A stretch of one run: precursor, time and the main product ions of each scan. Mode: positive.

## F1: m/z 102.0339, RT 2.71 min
[79.0175,100] [88.0222,27] [89.0285,87] [97.0264,27] [100.0317,96]

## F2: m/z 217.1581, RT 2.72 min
[91.0517,34] [113.9690,42] [129.0689,100] [130.8946,23] [132.9244,30] [154.1285,41] [157.0870,60] [171.1473,38] [174.9366,60] [189.0353,48] [190.0535,15] [201.1827,44] [205.1498,42] [206.1190,48] [217.1576,73]

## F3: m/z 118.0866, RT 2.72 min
[113.6933,5] [118.0869,100]

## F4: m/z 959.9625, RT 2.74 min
[208.0328,27] [391.7417,25] [453.9345,26] [477.0775,39] [477.1252,34] [506.0548,29] [545.8962,29] [555.5721,36] [617.0859,26] [679.6969,26] [693.9724,22] [719.4446,23] [747.3748,32] [807.0938,23] [923.2291,25] [949.1838,23] [957.9901,37] [959.9669,100]

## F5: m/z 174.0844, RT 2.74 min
[88.9497,100] [106.9906,65] [114.0348,87] [129.9773,82] [145.0623,98]

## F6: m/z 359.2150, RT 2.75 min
[105.0317,33] [163.0763,40] [222.1157,33] [227.1314,41] [246.1139,38] [247.1473,43] [249.0229,35] [255.1424,100] [259.1342,46] [264.1604,38] [267.1479,34] [275.1483,37] [319.0939,67] [330.1254,40] [339.2211,35] [343.1244,32] [345.2193,31] [352.1350,37]

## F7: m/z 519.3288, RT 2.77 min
[189.1208,26] [224.1885,26] [234.1038,35] [236.8433,24] [238.1484,31] [249.1466,64] [251.1607,48] [253.0578,32] [277.1567,32] [280.0536,24] [293.1755,100] [293.2401,25] [294.1769,37] [297.1544,30] [406.9445,23] [421.2202,23] [499.0310,26] [507.5001,23]

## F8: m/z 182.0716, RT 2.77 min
[95.0508,55] [97.9671,100] [107.0872,58] [117.0327,59] [122.1062,52] [127.9746,57] [130.9696,68] [133.0963,35] [136.1270,78] [139.9882,48] [141.9574,45] [145.9904,33] [156.1340,42] [159.9653,90] [159.9706,84] [160.0735,57] [163.0375,53] [172.0926,47]

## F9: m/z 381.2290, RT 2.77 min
[129.9818,22] [140.0752,30] [141.9591,25] [156.9549,24] [157.0829,100] [173.1740,31] [193.1463,23] [232.0793,32] [248.1420,31] [255.1302,36] [265.1111,22] [269.0985,20] [271.1594,28] [278.8572,28] [291.1230,38] [303.1022,21] [333.1628,26] [339.2063,21]

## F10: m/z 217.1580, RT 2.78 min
[97.1007,40] [121.0671,40] [129.0664,44] [143.0868,37] [147.0815,100] [153.0271,35] [167.0395,33] [182.0919,35] [183.1019,37] [185.0501,31] [191.0612,37] [191.8334,13] [194.0896,35] [194.9380,34] [201.1910,36] [213.0780,35] [213.1302,25] [217.1588,84]

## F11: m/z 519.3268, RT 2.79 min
[189.0871,26] [189.1292,31] [249.1518,27] [292.1653,29] [293.1703,100] [294.1702,31] [294.2111,24] [295.1669,23] [295.1884,26] [315.1500,28] [366.7010,26] [389.1450,23] [420.1968,22] [459.0696,21] [493.3583,24] [503.3026,20] [504.3051,20] [507.4957,20]

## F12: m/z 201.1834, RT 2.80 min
[83.0817,30] [89.0622,40] [115.9834,28] [127.1125,38] [131.0834,40] [136.9424,33] [145.9880,42] [147.9087,27] [149.9807,27] [157.0488,47] [168.0663,43] [176.9667,30] [176.9708,27] [176.9812,42] [177.9548,27] [177.9840,39] [182.9648,32] [201.1808,100]

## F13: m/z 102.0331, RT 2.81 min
[88.0184,66] [91.0260,100]

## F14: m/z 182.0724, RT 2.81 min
[89.9349,36] [95.0818,38] [97.9666,37] [121.0650,52] [127.9814,25] [139.9717,39] [141.9557,100] [142.0681,49] [144.0608,21] [151.0710,32] [159.9644,69] [159.9855,40] [169.0807,49]

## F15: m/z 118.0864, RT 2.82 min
[118.0857,100] [118.1024,29] [118.1235,32] [118.1991,4]

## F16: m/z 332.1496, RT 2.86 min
[135.0507,67] [135.0738,41] [147.0782,43] [149.0610,100] [163.0782,17] [206.8588,35] [218.2014,54] [234.1951,44] [257.1316,15] [293.1721,31] [306.9006,35] [316.1355,25] [330.1182,48] [330.2735,37]

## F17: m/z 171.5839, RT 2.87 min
[95.0896,100] [131.9292,28] [142.0658,88] [145.9856,63] [149.9442,63] [156.0993,66] [160.0723,91] [163.0807,97] [169.0857,95]

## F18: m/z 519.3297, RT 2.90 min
[189.1254,24] [247.0535,26] [249.1461,18] [251.1638,21] [257.1379,19] [291.0688,25] [293.1717,100] [294.1752,22] [295.0745,23] [311.1536,23] [319.1080,22] [331.2316,26] [351.8813,18] [387.7110,32] [404.2261,23] [404.7299,23] [465.2838,19] [509.0061,25]

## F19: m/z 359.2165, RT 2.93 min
[105.0317,37] [163.0787,48] [219.1304,44] [227.1363,51] [232.0764,44] [237.0882,45] [238.0472,37] [255.1414,100] [256.1475,36] [264.0537,51] [285.1535,41] [299.1094,46] [316.1779,40] [318.1322,37] [325.1022,36] [331.2135,37] [335.2017,41] [343.1612,50]

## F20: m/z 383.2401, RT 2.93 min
[115.0752,28] [115.1094,29] [157.0847,100] [189.0789,26] [194.0869,33] [259.1118,22] [277.1571,27] [278.1606,22] [279.1528,20] [279.7577,17] [311.0941,17] [313.2050,15] [314.1345,18] [331.2063,19] [340.1737,17] [359.1343,13] [381.3373,24] [383.2458,35]

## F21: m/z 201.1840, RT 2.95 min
[89.0679,52] [103.0727,45] [114.9537,50] [115.9813,38] [119.0653,46] [127.9792,100] [131.1039,33] [136.9076,17] [155.0504,52] [157.0471,42] [159.1242,23] [159.9680,50] [166.9548,40] [177.9814,22] [180.0828,42] [188.1152,55] [191.0688,36] [201.1868,88]

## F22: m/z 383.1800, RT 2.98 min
[148.0224,37] [152.9903,46] [157.0251,97] [157.0804,42] [158.0927,46] [207.0333,45] [229.2173,46] [231.2292,38] [242.0762,50] [250.1536,42] [259.1183,40] [268.1503,49] [271.0482,42] [271.1930,100] [272.1917,48] [273.1897,52] [281.1227,38] [294.2487,39]

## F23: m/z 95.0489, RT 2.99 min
[95.0500,100]

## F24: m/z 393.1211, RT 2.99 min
[95.0488,19] [105.8564,19] [113.0603,18] [113.1301,15] [151.0024,32] [169.0164,34] [187.0268,90] [205.0418,15] [263.0616,23] [281.0706,33] [293.1673,32] [297.0426,17] [299.0786,100] [300.0811,36] [302.0718,16] [377.3145,15] [390.9984,22] [393.1227,17]

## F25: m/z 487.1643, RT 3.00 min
[151.0049,10] [169.0178,48] [187.0276,18] [205.0379,11] [244.0878,11] [263.0595,9] [281.0676,10] [281.1004,9] [299.0802,100] [299.1283,12] [300.0873,28] [375.1089,12] [377.1621,16] [393.1203,38] [393.1792,10] [395.1742,38] [396.1796,13] [449.0893,8]

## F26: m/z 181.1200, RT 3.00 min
[81.0664,30] [97.9666,27] [107.0440,28] [113.0603,29] [125.0588,15] [127.9769,23] [136.1201,30] [141.9639,46] [148.9866,43] [150.0513,35] [159.9680,35] [163.0401,30] [163.9349,37] [170.0307,44] [181.1196,100]

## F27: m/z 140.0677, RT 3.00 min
[95.0217,28] [95.0508,34] [96.0847,33] [123.1218,79] [140.0681,100]

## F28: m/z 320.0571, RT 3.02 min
[95.0462,100] [151.1063,34] [167.0678,35] [169.0342,32] [193.1188,34] [201.1573,29] [208.0070,38] [215.0968,32] [229.1972,48] [279.0367,34] [281.0327,35] [281.0683,31] [285.0966,72] [297.0392,62] [298.0344,55] [299.0727,29] [300.2434,31] [303.1855,30]

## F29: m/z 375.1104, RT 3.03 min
[89.0641,39] [90.9843,45] [95.0877,49] [113.0603,100] [115.0667,52] [149.0594,34] [169.0239,49] [171.1135,40] [199.0622,45] [229.0518,45] [269.1029,38] [293.1619,41] [299.0717,45] [335.1108,36] [339.1150,38] [354.9760,37] [360.7110,37] [373.2016,36]

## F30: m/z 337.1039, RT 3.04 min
[129.0678,36] [149.1322,32] [151.0930,27] [157.0571,29] [173.0877,32] [187.0261,28] [196.1613,24] [209.1635,33] [222.1217,30] [227.1653,31] [229.1120,33] [246.0547,39] [254.0646,28] [268.2701,33] [295.1690,31] [299.0974,36] [314.1487,32] [337.1028,100]

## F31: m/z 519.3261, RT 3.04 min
[97.0596,21] [231.0806,17] [237.1403,21] [237.9829,20] [249.1482,50] [261.0741,23] [274.9241,23] [293.1748,100] [294.1755,19] [295.1764,21] [311.0450,18] [313.1805,23] [334.9980,24] [353.1654,18] [367.0858,20] [390.6879,26] [413.7505,17] [498.4852,22]

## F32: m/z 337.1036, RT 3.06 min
[135.1131,30] [149.1322,25] [153.1330,37] [177.0002,25] [195.1366,34] [209.1583,17] [226.9624,25] [227.1705,45] [232.0764,15] [255.3050,8] [260.0247,25] [295.1668,8] [309.1266,13] [314.1416,24] [319.2811,16] [321.3957,31] [335.1799,36] [337.1044,100]

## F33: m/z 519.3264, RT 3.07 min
[189.1254,20] [247.1504,19] [249.0834,17] [249.1537,45] [259.1983,19] [267.9998,18] [269.1532,21] [275.1450,17] [293.1698,100] [293.2436,18] [295.1599,21] [308.1522,20] [359.0289,20] [400.8598,19] [404.2302,19] [422.1635,18] [426.2571,20] [499.2577,18]

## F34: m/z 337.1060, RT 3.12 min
[86.1041,26] [95.0508,21] [151.1003,30] [167.0472,35] [207.0847,25] [220.1232,28] [222.1186,28] [247.1441,28] [271.1005,31] [275.1877,21] [293.0529,23] [295.1646,31] [297.2538,22] [299.1100,23] [309.1300,23] [313.1770,25] [335.0961,33] [337.1017,100]

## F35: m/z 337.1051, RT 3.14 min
[95.0450,40] [111.0527,56] [135.1131,46] [140.0683,49] [150.1366,35] [167.0833,40] [177.0121,40] [200.9177,39] [201.0925,42] [203.0877,41] [222.1217,44] [226.1098,49] [273.1306,35] [282.7150,43] [291.1198,41] [293.0803,40] [294.1670,36] [337.1067,100]

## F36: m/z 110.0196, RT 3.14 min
[87.0047,88] [88.0054,48] [88.0242,43] [90.9464,32] [96.0122,29] [99.0143,100] [100.8725,19] [110.0202,47]

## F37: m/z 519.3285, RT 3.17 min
[187.0017,29] [189.1345,23] [227.0284,30] [229.9976,25] [242.0670,31] [249.1444,43] [251.1514,25] [265.0822,26] [273.1766,24] [283.0159,23] [293.0939,25] [293.1744,100] [294.1781,28] [295.1778,28] [335.0636,25] [353.1506,24] [360.9301,24] [431.9205,24]

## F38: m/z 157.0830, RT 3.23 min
[81.0717,15] [95.0499,12] [111.0128,10] [127.0407,11] [127.0990,4] [133.0508,11] [135.0414,12] [139.0020,13] [139.0184,5] [139.0840,6] [157.0827,100]

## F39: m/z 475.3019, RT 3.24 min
[183.1557,12] [202.9204,11] [223.1983,20] [247.1659,17] [249.0824,12] [249.1437,100] [250.1499,49] [250.1755,15] [251.1417,17] [289.1386,11] [290.0385,15] [302.8392,12] [311.1185,11] [337.1005,19] [345.1194,17] [429.3005,12] [439.2057,13] [447.1195,16]

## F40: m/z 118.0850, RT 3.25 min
[97.0322,24] [98.9608,20] [100.0230,39] [118.0858,100]

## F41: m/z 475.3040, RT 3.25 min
[149.1346,14] [172.1004,20] [173.0850,14] [207.0246,21] [227.1361,17] [249.1467,100] [249.1736,22] [250.1457,25] [254.9651,14] [255.1334,23] [271.1888,22] [331.8903,14] [337.1078,17] [356.2166,21] [360.1936,15] [362.2150,14] [363.0479,19] [396.1687,16]

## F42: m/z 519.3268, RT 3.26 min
[205.0442,36] [207.1047,36] [209.0720,33] [239.1742,32] [249.1500,35] [256.9689,35] [270.0736,46] [273.1008,33] [275.1613,38] [293.1722,100] [293.2400,34] [295.1705,32] [395.4810,34] [407.9798,37] [414.1952,48] [432.9247,39] [443.1182,33] [474.9476,41]

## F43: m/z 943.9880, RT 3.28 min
[181.0845,55] [216.8116,61] [226.1006,75] [249.1514,67] [404.2300,60] [427.7079,55] [451.0881,100] [504.8969,68] [513.9966,65] [517.2695,71] [533.9412,80] [578.8845,85] [581.1300,60] [665.2772,59] [687.7225,69] [697.9841,69] [731.0405,55] [744.1766,59]

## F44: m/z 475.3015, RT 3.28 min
[95.0624,17] [190.0724,13] [208.9110,12] [227.1301,14] [227.1690,12] [247.0896,13] [248.9977,12] [249.1470,100] [249.2110,21] [250.1409,13] [255.1397,13] [268.1657,14] [269.1563,16] [290.1740,21] [327.1412,14] [346.1949,18] [395.1682,17] [398.1179,13]

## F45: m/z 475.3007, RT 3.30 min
[169.0185,24] [192.9474,18] [247.0846,20] [249.1477,100] [250.1520,20] [269.1008,16] [275.0953,22] [309.1089,18] [319.0831,20] [370.9005,25] [377.2022,18] [416.1111,18] [429.2716,16] [434.2202,20] [437.8817,18] [459.3037,18] [465.2665,22] [473.2939,16]

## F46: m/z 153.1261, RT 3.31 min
[83.0472,28] [93.0687,26] [95.8821,28] [97.0664,26] [119.0261,19] [134.9882,16] [135.1163,24] [136.1201,34] [153.1256,100]

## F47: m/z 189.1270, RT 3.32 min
[103.0747,21] [109.1004,21] [116.0005,27] [120.0913,27] [130.9696,23] [134.0567,24] [146.0384,20] [146.1033,30] [147.1165,19] [148.9089,9] [149.9417,16] [161.1351,33] [165.0874,27] [167.9529,15] [167.9761,15] [172.9805,23] [184.1283,12] [189.1277,100]

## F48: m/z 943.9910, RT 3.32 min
[90.9748,86] [154.0988,83] [211.0544,75] [249.1421,92] [262.9242,76] [263.1983,95] [266.1122,68] [342.9071,81] [396.9131,85] [470.8709,81] [488.4691,100] [567.9973,76] [607.8217,56] [634.9272,64] [666.7549,56] [671.9961,71] [794.0046,71] [922.0151,81]

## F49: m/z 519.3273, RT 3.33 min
[243.1506,15] [252.9598,16] [275.1581,17] [277.0112,20] [293.1736,100] [294.1724,16] [295.1751,14] [314.8537,17] [337.0933,16] [339.0013,18] [374.1583,18] [381.7217,15] [383.6584,17] [385.6743,23] [404.2101,18] [408.7352,16] [410.3405,17] [507.4868,16]

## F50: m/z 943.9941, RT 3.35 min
[109.0298,24] [249.1452,22] [364.7887,20] [414.1873,20] [441.2288,26] [504.3165,24] [507.3211,20] [507.9616,19] [522.7642,31] [545.0464,27] [679.2926,21] [694.9467,20] [839.1407,23] [887.1461,19] [911.4335,24] [921.3875,20] [926.6389,36] [943.9966,100]

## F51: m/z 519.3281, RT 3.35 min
[157.0869,23] [221.0267,13] [243.1692,14] [247.0973,24] [249.1496,30] [277.8755,23] [289.0779,15] [293.1711,100] [294.1754,27] [296.1751,15] [299.1248,25] [312.0661,18] [338.9099,17] [360.2579,23] [361.0810,16] [389.1098,15] [499.0267,24] [507.2405,15]

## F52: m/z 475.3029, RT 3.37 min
[99.0815,16] [146.9842,18] [157.0519,23] [187.0235,26] [205.1288,30] [247.0929,100] [247.1286,24] [247.1755,18] [248.9258,16] [249.1445,63] [250.1456,15] [264.0603,23] [275.0923,21] [283.0059,16] [290.1708,19] [346.1176,20] [359.0290,16] [459.1892,22]

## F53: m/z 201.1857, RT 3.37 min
[83.0510,16] [103.0768,15] [115.0476,19] [117.0896,17] [131.9475,17] [135.1177,15] [145.9881,17] [151.0735,12] [156.1371,29] [167.1424,14] [169.9686,16] [173.1008,17] [177.9815,18] [182.1242,13] [183.1497,100] [184.1500,17] [191.0798,16] [201.1877,54]

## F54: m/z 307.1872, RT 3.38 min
[96.0497,18] [97.9961,26] [161.0567,34] [173.0799,16] [175.0681,18] [189.0052,20] [193.0967,27] [198.9416,23] [230.1061,21] [231.1779,19] [247.0913,22] [249.1442,100] [257.1731,21] [260.0600,18] [264.0151,19] [277.1535,28] [301.1294,18] [307.1880,32]

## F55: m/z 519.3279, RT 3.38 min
[176.0401,35] [189.1310,34] [231.1295,41] [243.1414,34] [245.0983,30] [247.0901,89] [249.0989,30] [251.1441,41] [289.1017,38] [293.1716,100] [294.1755,36] [295.1225,45] [295.1684,66] [309.0673,34] [316.0826,41] [381.7141,36] [481.2466,31] [499.0092,31]

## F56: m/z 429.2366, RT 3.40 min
[89.0603,23] [132.8419,21] [148.9891,30] [157.0818,24] [178.1167,18] [192.0732,35] [205.1308,100] [218.8863,26] [235.0479,18] [247.0934,93] [248.0934,20] [249.1014,18] [249.1516,21] [250.1442,19] [267.1128,18] [272.0638,20] [313.6838,16] [369.1341,17]

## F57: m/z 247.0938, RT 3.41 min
[105.0684,10] [111.0422,11] [147.0613,9] [160.0409,12] [174.1539,11] [178.1205,13] [180.1282,11] [187.0207,10] [188.1098,10] [205.1322,70] [206.1349,9] [215.0997,13] [215.7533,15] [224.9245,10] [225.0258,8] [229.2112,9] [231.1355,9] [247.0937,100]

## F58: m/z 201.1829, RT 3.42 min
[93.0669,19] [101.0583,14] [115.9834,8] [127.0363,19] [131.1062,15] [141.9615,14] [145.1222,15] [156.1366,64] [157.0497,24] [157.1381,15] [159.9554,20] [163.1391,16] [177.0067,20] [183.1486,100] [184.1505,16] [185.0170,16] [190.0972,17] [201.1819,18]

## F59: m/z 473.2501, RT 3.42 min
[95.9523,17] [133.0872,17] [178.1273,17] [209.1267,16] [211.0458,19] [247.0921,100] [247.1286,22] [248.0952,16] [249.1472,47] [250.1514,27] [254.1121,16] [255.1431,27] [279.0732,21] [325.1130,21] [329.0932,18] [341.1865,17] [389.1216,21] [440.2565,16]

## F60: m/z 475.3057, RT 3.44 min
[227.1782,20] [247.0940,56] [247.1245,63] [247.1479,31] [249.1469,100] [250.1484,34] [251.1558,24] [252.2143,33] [254.1217,20] [267.0830,30] [268.1530,24] [275.2539,20] [293.1620,20] [299.1249,28] [313.0363,20] [391.2462,25] [411.1909,25] [473.7184,24]

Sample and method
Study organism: Homo sapiens
Acquired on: maXis
Material: personal beauty product
Method: UPLC-Q-TOF maXis positive mode
Dataset: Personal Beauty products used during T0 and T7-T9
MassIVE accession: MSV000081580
